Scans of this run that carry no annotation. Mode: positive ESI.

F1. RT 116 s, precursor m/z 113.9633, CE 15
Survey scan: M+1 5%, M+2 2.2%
idx	m/z (Th)	Int.
1	94.7377	1000
2	62.3233	607
3	92.2697	605

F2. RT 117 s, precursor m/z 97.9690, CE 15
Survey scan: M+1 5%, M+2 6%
idx	m/z (Th)	Int.
1	90.7873	1000
2	73.6393	759
3	61.8601	424
4	67.7222	322

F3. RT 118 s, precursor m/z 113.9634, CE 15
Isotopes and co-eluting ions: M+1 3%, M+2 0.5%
idx	m/z (Th)	Int.
1	98.9600	1000

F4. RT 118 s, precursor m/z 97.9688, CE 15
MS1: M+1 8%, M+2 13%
idx	m/z (Th)	Int.
1	85.5444	1000
2	59.1845	965
3	60.0737	862
4	94.5273	655

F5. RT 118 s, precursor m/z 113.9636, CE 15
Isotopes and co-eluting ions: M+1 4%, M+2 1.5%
idx	m/z (Th)	Int.
1	86.8901	1000

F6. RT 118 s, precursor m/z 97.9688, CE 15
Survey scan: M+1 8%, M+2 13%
idx	m/z (Th)	Int.
1	80.9733	1000
2	50.5630	272

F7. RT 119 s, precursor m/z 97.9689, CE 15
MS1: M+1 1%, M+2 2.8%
idx	m/z (Th)	Int.
1	71.7664	1000

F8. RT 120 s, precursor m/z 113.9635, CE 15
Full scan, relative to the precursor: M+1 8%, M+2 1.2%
idx	m/z (Th)	Int.
1	87.8307	1000

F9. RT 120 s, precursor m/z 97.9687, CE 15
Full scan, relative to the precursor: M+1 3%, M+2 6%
idx	m/z (Th)	Int.
1	76.6044	1000

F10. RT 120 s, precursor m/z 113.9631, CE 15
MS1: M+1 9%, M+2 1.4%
idx	m/z (Th)	Int.
1	92.3743	1000

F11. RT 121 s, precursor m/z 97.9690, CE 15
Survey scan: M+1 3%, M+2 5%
idx	m/z (Th)	Int.
1	70.9103	1000
2	66.5993	760
3	79.5740	627

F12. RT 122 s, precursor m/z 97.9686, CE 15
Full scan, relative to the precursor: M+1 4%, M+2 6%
idx	m/z (Th)	Int.
1	66.3417	1000
2	69.2668	764
3	61.4139	472

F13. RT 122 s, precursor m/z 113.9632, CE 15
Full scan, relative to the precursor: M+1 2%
idx	m/z (Th)	Int.
1	84.2300	1000

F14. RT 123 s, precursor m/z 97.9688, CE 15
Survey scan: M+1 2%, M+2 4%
idx	m/z (Th)	Int.
1	52.0612	1000
2	91.2690	833
3	92.1375	731
4	57.7561	501

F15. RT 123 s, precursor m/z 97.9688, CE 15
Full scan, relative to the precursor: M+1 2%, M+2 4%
idx	m/z (Th)	Int.
1	76.6668	1000
2	81.9515	621

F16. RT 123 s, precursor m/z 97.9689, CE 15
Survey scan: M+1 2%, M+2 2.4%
idx	m/z (Th)	Int.
1	92.8778	1000
2	73.1356	947

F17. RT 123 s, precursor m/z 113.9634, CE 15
idx	m/z (Th)	Int.
1	96.6065	1000

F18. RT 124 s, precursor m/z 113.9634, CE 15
idx	m/z (Th)	Int.
1	68.0665	1000

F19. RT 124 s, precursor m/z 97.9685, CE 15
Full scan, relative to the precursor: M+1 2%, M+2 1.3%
idx	m/z (Th)	Int.
1	90.2508	1000
2	82.4619	846
3	71.8720	769
4	59.1750	615

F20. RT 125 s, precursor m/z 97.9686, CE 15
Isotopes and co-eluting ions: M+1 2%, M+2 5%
idx	m/z (Th)	Int.
1	69.5115	1000
2	82.5580	625
3	65.2350	411
4	89.2259	298
5	88.0828	250

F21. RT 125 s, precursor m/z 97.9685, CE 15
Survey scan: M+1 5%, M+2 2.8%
idx	m/z (Th)	Int.
1	69.4438	1000
2	92.1564	621
3	90.3376	517

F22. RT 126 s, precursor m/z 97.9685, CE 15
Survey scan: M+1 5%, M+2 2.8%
idx	m/z (Th)	Int.
1	80.9702	1000

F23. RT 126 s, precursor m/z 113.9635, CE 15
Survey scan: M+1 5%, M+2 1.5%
idx	m/z (Th)	Int.
1	91.4731	1000
2	72.9376	298

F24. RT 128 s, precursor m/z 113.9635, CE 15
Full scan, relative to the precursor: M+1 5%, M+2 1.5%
idx	m/z (Th)	Int.
1	114.2105	1000

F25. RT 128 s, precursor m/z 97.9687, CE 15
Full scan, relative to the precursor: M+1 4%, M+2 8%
idx	m/z (Th)	Int.
1	78.0235	1000

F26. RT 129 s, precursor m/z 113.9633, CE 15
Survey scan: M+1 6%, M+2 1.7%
idx	m/z (Th)	Int.
1	59.4449	1000
2	96.6085	667
3	67.0224	583
4	53.9489	417
5	103.9202	389

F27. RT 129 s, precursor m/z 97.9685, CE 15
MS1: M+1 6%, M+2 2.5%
idx	m/z (Th)	Int.
1	94.9268	1000

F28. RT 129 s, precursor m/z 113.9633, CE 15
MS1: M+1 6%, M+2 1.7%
idx	m/z (Th)	Int.
1	98.9600	1000

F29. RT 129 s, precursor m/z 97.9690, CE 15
idx	m/z (Th)	Int.
1	85.0859	1000

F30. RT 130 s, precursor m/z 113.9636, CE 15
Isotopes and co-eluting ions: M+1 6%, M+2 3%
idx	m/z (Th)	Int.
1	65.1511	1000

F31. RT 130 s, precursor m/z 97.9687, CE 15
idx	m/z (Th)	Int.
1	89.5835	1000
2	88.7639	168

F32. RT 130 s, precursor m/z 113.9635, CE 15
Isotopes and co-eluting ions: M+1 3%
idx	m/z (Th)	Int.
1	99.5633	1000
2	66.3984	724
3	106.6968	676

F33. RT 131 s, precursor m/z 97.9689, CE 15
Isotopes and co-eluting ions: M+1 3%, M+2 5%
idx	m/z (Th)	Int.
1	87.1515	1000
2	82.2000	130
3	62.7710	110

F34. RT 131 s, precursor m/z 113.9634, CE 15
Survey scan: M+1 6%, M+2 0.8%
idx	m/z (Th)	Int.
1	73.5341	1000

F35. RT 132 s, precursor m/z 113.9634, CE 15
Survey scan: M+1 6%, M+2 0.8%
idx	m/z (Th)	Int.
1	62.8357	1000

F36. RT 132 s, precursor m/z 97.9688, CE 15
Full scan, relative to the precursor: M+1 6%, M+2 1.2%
idx	m/z (Th)	Int.
1	51.7950	1000
2	53.7862	692

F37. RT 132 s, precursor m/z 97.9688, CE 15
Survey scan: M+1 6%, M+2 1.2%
idx	m/z (Th)	Int.
1	93.6642	1000
2	57.2721	744
3	75.6637	487

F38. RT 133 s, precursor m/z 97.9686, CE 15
idx	m/z (Th)	Int.
1	63.7218	1000
2	81.3315	952
3	86.5084	905
4	54.9094	762
5	62.6118	690
6	60.6766	476
7	67.0995	381

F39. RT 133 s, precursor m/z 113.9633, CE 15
idx	m/z (Th)	Int.
1	86.3994	1000

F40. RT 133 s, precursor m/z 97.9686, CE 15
idx	m/z (Th)	Int.
1	50.5099	1000

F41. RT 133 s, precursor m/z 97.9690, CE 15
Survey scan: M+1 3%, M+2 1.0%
idx	m/z (Th)	Int.
1	58.4916	1000
2	69.2738	509
3	55.2864	274
4	96.2531	164

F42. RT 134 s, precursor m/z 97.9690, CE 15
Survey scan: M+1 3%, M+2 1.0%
idx	m/z (Th)	Int.
1	80.7124	1000

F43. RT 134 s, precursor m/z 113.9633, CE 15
idx	m/z (Th)	Int.
1	98.9910	1000
2	71.1125	234

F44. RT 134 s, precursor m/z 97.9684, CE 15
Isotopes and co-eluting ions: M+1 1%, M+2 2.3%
idx	m/z (Th)	Int.
1	86.9980	1000
2	66.1895	692

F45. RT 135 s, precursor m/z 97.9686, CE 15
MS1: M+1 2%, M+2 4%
idx	m/z (Th)	Int.
1	88.2292	1000
2	80.7895	771
3	64.0992	266
4	77.7822	210
5	83.9786	181

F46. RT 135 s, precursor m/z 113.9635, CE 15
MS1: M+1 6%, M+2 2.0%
idx	m/z (Th)	Int.
1	71.0093	1000

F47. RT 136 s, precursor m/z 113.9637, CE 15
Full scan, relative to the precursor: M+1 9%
idx	m/z (Th)	Int.
1	112.6043	1000

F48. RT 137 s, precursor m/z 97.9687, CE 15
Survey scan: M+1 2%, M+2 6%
idx	m/z (Th)	Int.
1	59.6912	1000
2	71.2468	600

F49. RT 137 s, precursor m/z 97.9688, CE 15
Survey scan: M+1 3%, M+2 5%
idx	m/z (Th)	Int.
1	74.1872	1000

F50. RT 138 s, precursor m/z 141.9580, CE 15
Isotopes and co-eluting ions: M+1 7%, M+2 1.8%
idx	m/z (Th)	Int.
1	99.0784	1000
2	101.9369	458

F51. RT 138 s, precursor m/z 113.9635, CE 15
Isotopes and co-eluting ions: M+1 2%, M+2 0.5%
idx	m/z (Th)	Int.
1	55.1136	1000
2	113.9644	273

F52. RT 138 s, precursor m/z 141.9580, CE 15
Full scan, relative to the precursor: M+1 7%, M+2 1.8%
idx	m/z (Th)	Int.
1	78.4491	1000

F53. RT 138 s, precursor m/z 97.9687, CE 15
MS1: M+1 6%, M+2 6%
idx	m/z (Th)	Int.
1	54.9400	1000

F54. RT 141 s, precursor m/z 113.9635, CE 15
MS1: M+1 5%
idx	m/z (Th)	Int.
1	85.1034	1000

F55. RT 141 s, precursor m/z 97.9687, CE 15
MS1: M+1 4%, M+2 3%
idx	m/z (Th)	Int.
1	65.5545	1000
2	86.6889	975
3	51.3712	903
4	84.7145	686
5	66.2900	505

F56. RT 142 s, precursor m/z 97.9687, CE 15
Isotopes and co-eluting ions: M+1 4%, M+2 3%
idx	m/z (Th)	Int.
1	67.4284	1000

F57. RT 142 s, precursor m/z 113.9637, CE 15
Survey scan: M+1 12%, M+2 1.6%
idx	m/z (Th)	Int.
1	63.1624	1000

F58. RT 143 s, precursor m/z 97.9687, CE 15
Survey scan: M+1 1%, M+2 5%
idx	m/z (Th)	Int.
1	81.5869	1000

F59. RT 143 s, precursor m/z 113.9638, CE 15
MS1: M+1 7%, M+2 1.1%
idx	m/z (Th)	Int.
1	104.2715	1000

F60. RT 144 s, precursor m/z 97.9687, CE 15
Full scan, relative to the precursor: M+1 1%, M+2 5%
idx	m/z (Th)	Int.
1	60.3294	1000
2	78.6564	798
3	94.4405	782

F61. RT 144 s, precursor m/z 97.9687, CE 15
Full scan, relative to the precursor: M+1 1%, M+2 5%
idx	m/z (Th)	Int.
1	67.2486	1000

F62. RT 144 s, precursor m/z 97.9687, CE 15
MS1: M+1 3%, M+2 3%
idx	m/z (Th)	Int.
1	83.0384	1000
2	86.4698	518
3	81.6274	494
4	95.9718	325
5	87.6329	277
6	66.3237	265
7	84.5749	193
8	67.2697	181
9	87.7081	181

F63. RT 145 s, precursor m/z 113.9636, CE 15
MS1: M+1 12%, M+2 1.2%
idx	m/z (Th)	Int.
1	111.2720	1000
2	54.7243	865
3	50.8719	487

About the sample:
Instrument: Waters SYNAPT G2-S
